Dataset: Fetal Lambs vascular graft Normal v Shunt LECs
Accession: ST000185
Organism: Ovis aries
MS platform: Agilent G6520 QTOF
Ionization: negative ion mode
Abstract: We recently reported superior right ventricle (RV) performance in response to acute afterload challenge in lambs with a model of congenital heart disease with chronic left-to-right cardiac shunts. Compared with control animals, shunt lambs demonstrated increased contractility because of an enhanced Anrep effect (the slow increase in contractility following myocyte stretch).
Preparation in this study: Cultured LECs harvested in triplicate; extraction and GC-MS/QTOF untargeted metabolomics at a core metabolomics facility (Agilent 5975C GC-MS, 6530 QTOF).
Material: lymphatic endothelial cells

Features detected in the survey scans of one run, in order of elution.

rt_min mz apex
22.36 218.923 1.1e3
22.38 498.879 8.4e2
22.39 457.831 1.2e3
22.41 233.925 1.5e3
22.41 638.782 9.8e2
22.43 442.863 1.1e3
22.44 197.037 9.6e2
22.46 192.884 1.8e3
22.46 186.973 1.2e3
22.48 234.919 1.3e3
22.49 278.943 1.5e3
22.49 280.940 1.1e3
22.49 318.892 1.0e3
22.49 256.898 1.0e3
22.49 311.168 9.6e2
22.51 282.252 1.2e3
22.51 250.017 1.0e3
22.51 396.221 9.7e2
22.54 196.880 1.4e3
22.54 166.022 9.7e2
22.54 251.017 9.2e2
22.54 158.919 8.5e2
22.54 205.012 8.2e2
22.56 256.236 1.0e3
22.56 350.846 9.8e2
22.56 305.217 9.3e2
22.58 436.855 1.5e3
22.59 227.203 1.0e3
22.59 580.811 8.5e2
22.61 408.861 1.7e3
22.61 406.863 1.0e3
22.61 338.983 9.5e2
22.61 458.905 8.3e2
22.63 193.029 1.5e3
22.63 415.871 9.5e2
22.66 254.905 1.6e3
22.68 191.008 1.0e3
22.69 358.875 1.3e3
22.73 439.869 1.0e3
22.73 253.026 1.0e3
